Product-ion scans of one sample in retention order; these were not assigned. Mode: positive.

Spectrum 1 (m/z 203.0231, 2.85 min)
- Vs above 50% of base peak: 118.0648, 144.0809, 146.0604
- S 15-50%: 115.0533, 117.0578, 130.0645, 132.0799, 142.0652, 143.0722, 159.0904, 170.0596, 188.0696
- M 4-15%: 91.0532, 128.0526, 158.0858, 160.0737
- W below 4%: 127.0561, 155.0563

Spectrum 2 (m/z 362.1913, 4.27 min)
- Vs above 50% of base peak: 362.1922
- S 15-50%: 227.0639, 245.0687, 319.0695

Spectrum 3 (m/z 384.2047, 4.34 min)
- Vs above 50% of base peak: 384.2059
- S 15-50%: 381.6947

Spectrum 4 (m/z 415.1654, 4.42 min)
- Vs above 50% of base peak: 227.0591, 245.0699
- S 15-50%: 209.0497, 228.0612, 246.0724, 263.0806
- M 4-15%: 153.0218, 189.0436, 191.0324, 210.0538, 264.0834, 415.1636
- W below 4%: 171.0341, 281.0996

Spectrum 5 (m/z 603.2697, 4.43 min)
- Vs above 50% of base peak: 245.0699, 415.1650
- S 15-50%: 227.0593, 263.0803, 416.1672
- M 4-15%: 209.0461, 228.0643, 246.0725, 264.0851, 417.1694
- W below 4%: 247.0712, 433.1749

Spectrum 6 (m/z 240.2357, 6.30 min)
- Vs above 50% of base peak: 240.2320
- M 4-15%: 95.0839, 165.1626, 183.1742
- W below 4%: 128.9751

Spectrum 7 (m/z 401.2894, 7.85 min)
- Vs above 50% of base peak: 401.2887
- S 15-50%: 296.2954, 297.2983
- W below 4%: 298.3004

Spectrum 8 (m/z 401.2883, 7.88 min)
- Vs above 50% of base peak: 296.2955, 401.2883
- S 15-50%: 297.2986
- M 4-15%: 298.3012
- W below 4%: 399.1789

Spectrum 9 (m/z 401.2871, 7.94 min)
- Vs above 50% of base peak: 296.2946, 401.2884
- S 15-50%: 151.0967, 297.2974
- M 4-15%: 133.0823, 298.2990
- W below 4%: 152.0983, 399.1754

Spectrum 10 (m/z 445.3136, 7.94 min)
- Vs above 50% of base peak: 445.3125
- S 15-50%: 443.2065
- M 4-15%: 142.9386, 195.0602, 363.2476, 419.1785

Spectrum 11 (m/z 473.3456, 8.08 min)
- Vs above 50% of base peak: 473.3452
- M 4-15%: 115.9644, 155.0359, 183.0680, 195.9211, 213.9313, 269.1400

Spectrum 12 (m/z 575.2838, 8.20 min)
- Vs above 50% of base peak: 575.2812
- S 15-50%: 573.3405
- M 4-15%: 133.0835, 177.1119, 403.2346, 455.3293, 456.3299, 496.3286

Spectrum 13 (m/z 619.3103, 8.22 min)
- Vs above 50% of base peak: 619.3102
- S 15-50%: 617.3692
- M 4-15%: 499.3616
- W below 4%: 540.3488

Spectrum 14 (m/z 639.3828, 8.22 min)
- Vs above 50% of base peak: 561.3973, 639.3816
- M 4-15%: 133.0869, 166.0883, 177.1140, 247.2055, 291.2343, 407.2016, 473.3383, 562.4013, 563.4037, 636.4388, 637.3972

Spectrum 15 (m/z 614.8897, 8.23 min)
- Vs above 50% of base peak: 533.3388, 613.2913
- S 15-50%: 121.0636, 124.0763, 133.0849, 144.0764, 147.0796, 165.0913, 166.0889, 177.1113, 188.1034, 247.2065, 291.2335, 534.3386, 539.2790

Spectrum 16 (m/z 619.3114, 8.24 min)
- Vs above 50% of base peak: 619.3119
- S 15-50%: 617.3695
- M 4-15%: 499.3615
- W below 4%: 133.0864, 177.1129, 500.3633, 539.3518

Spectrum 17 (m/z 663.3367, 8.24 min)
- Vs above 50% of base peak: 663.3373
- M 4-15%: 543.3864, 661.3967
- W below 4%: 544.3884

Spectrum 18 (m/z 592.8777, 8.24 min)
- Vs above 50% of base peak: 133.0865, 166.0897, 177.1124, 247.2067, 451.2354, 517.3717
- S 15-50%: 144.0742, 169.1949, 178.1207, 273.2234, 291.2309, 327.2015, 407.2019, 495.2541, 495.3910

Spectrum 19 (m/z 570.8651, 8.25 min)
- Vs above 50% of base peak: 133.0859, 135.0811, 166.0907, 177.1126, 247.2051, 489.3049, 495.2644
- S 15-50%: 121.0659, 144.0792, 147.0796, 188.1027, 248.2108, 277.0986, 291.2301, 363.1800, 451.2309, 490.3222

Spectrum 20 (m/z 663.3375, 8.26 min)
- Vs above 50% of base peak: 663.3373
- M 4-15%: 543.3870
- W below 4%: 142.9372, 545.3938, 583.3937, 661.4011

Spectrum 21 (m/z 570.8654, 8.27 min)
- Vs above 50% of base peak: 133.0853, 165.0908, 247.2065, 363.1796, 407.2041, 451.2331, 452.2377, 495.2597
- S 15-50%: 121.0660, 144.0775, 147.0796, 166.0876, 188.1085, 291.2334, 408.2177, 539.2815

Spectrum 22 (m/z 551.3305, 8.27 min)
- Vs above 50% of base peak: 551.3309
- M 4-15%: 133.0853, 407.2010, 451.2324, 452.2393, 473.3443, 548.3830, 549.3441
- W below 4%: 121.0651, 144.0774, 177.1139, 221.1373, 247.2022, 248.2055, 291.2431, 363.1758, 408.2050, 419.2341, 474.3460, 495.2520, 507.2910, 508.2728, 548.3176, 548.8274, 549.3770

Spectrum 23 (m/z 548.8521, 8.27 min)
- Vs above 50% of base peak: 121.0629, 291.2328, 407.2023, 451.2283, 539.2769
- S 15-50%: 133.0850, 144.0766, 165.0899, 166.0889, 177.1108, 221.1363, 247.2033, 248.2068, 419.2286, 495.2655, 523.2762

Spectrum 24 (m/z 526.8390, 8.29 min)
- Vs above 50% of base peak: 133.0835, 177.1134, 247.2044, 407.2092, 451.2342
- S 15-50%: 155.0927, 163.1154, 165.0897, 188.0986, 243.1211, 287.1498, 291.2337, 363.1780, 408.2086, 419.2263, 525.2822

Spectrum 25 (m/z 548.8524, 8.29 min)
- Vs above 50% of base peak: 133.0843, 144.0713, 165.0938, 166.0906, 177.1139, 196.1083, 407.2007, 451.2289, 452.2304, 495.2530
- S 15-50%: 178.1141, 247.2046

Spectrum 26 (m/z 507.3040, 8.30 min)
- Vs above 50% of base peak: 507.3026
- M 4-15%: 177.1129, 247.2055, 291.2296, 363.1771, 451.2353, 464.7523, 495.2563, 504.3559, 504.7974, 505.3577
- W below 4%: 121.0660, 407.2045, 437.1473, 439.1395

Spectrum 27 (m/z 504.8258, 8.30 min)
- Vs above 50% of base peak: 133.0860, 144.0765, 177.1140, 247.2074, 407.2025, 451.2275
- S 15-50%: 121.0652, 149.0985, 165.0893, 167.0379, 221.1398, 248.2099, 291.2354, 331.1737, 399.1257, 408.2065, 417.1378, 452.2370, 482.2720, 495.2563

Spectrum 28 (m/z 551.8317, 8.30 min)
- Vs above 50% of base peak: 551.8290
- S 15-50%: 473.3429
- M 4-15%: 144.0750, 166.0879, 177.1102, 247.2105, 407.1989, 495.2569, 512.3279, 512.8201

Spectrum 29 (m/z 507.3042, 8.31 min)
- Vs above 50% of base peak: 507.3030
- M 4-15%: 133.0870, 144.0728, 147.0812, 247.2057, 297.0116, 407.2035, 451.2303, 468.2944, 504.2879, 504.3620, 504.7980
- W below 4%: 121.0620, 299.0068, 311.0244, 315.1741, 331.1758, 429.3203, 463.2509, 496.2607

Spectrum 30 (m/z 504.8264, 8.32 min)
- Vs above 50% of base peak: 133.0846, 177.1108, 247.2070, 363.1766, 407.2026, 451.2301, 495.2618
- S 15-50%: 121.0660, 144.0736, 147.0804, 163.1113, 166.0881, 199.0914, 218.0611, 287.1503, 291.2298, 348.1698, 375.2028, 452.2302

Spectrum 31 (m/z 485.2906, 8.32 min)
- Vs above 50% of base peak: 485.2895
- M 4-15%: 133.0887, 144.0756, 177.1156, 214.1149, 247.2104, 363.1827, 365.1432, 368.3228, 375.1921, 383.1506, 401.1663, 407.1985, 419.1795, 419.2269, 451.2299, 482.2778, 482.7823

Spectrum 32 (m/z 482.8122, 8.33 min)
- Vs above 50% of base peak: 165.0916, 247.2064, 287.1414, 363.1753, 407.2025, 419.2168, 460.2616, 481.2582
- S 15-50%: 121.0656, 133.0845, 147.0801, 199.0926, 225.1292, 331.1819, 375.2149, 391.1961, 451.2293

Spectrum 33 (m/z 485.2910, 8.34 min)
- Vs above 50% of base peak: 485.2901
- M 4-15%: 121.0626, 133.0868, 155.0635, 177.1108, 247.2044, 310.3082, 311.3132, 363.1784, 383.1577, 401.1639, 407.2099, 419.1696, 419.2229, 446.2734, 451.2323, 481.2616, 482.7858, 483.2813

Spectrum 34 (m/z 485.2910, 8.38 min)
- Vs above 50% of base peak: 283.2648, 310.3100, 485.2885
- S 15-50%: 121.0613, 227.2001, 228.2072, 284.2680, 309.2784, 365.1544, 401.1693

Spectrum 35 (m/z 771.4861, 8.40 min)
- Vs above 50% of base peak: 771.4858
- W below 4%: 292.2310

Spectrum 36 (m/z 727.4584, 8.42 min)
- Vs above 50% of base peak: 727.4593
- W below 4%: 293.2415

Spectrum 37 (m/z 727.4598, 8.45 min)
- Vs above 50% of base peak: 727.4568

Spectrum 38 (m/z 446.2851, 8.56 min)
- Vs above 50% of base peak: 446.2831
- M 4-15%: 233.0703, 333.1864, 386.1693, 437.2372, 443.7780

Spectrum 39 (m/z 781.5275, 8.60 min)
- Vs above 50% of base peak: 781.5275

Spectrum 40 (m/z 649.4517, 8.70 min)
- Vs above 50% of base peak: 649.4522
- W below 4%: 133.0847

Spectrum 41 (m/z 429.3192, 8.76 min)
- Vs above 50% of base peak: 429.3185
- S 15-50%: 324.3259
- M 4-15%: 325.3293, 326.3273
- W below 4%: 309.2822, 310.3140

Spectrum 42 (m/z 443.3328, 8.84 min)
- Vs above 50% of base peak: 309.2797, 443.3337
- S 15-50%: 310.2811, 441.3199
- M 4-15%: 324.3271

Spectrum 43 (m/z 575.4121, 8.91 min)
- Vs above 50% of base peak: 575.4120
- M 4-15%: 283.2664

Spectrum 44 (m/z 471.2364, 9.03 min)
- Vs above 50% of base peak: 471.2368
- S 15-50%: 142.9382
- M 4-15%: 391.2788

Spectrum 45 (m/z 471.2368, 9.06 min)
- Vs above 50% of base peak: 471.2372
- S 15-50%: 142.9384
- M 4-15%: 391.2873

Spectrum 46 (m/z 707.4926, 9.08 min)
- Vs above 50% of base peak: 707.4912

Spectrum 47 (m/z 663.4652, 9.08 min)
- Vs above 50% of base peak: 663.4653

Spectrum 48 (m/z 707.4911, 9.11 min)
- Vs above 50% of base peak: 707.4907

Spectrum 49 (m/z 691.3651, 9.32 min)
- Vs above 50% of base peak: 691.3670
- W below 4%: 571.4133, 572.4268

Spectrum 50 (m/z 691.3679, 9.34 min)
- Vs above 50% of base peak: 691.3672
- M 4-15%: 571.4245

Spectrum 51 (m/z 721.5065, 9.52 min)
- Vs above 50% of base peak: 721.5074
- M 4-15%: 283.2626

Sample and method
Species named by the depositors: Homo sapiens
Mass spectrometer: maXis
Preparation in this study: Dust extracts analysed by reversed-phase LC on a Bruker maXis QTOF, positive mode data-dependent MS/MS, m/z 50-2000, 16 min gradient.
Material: child mattress dust
Health: no asthma
Dataset: Mattress Dust
Accession: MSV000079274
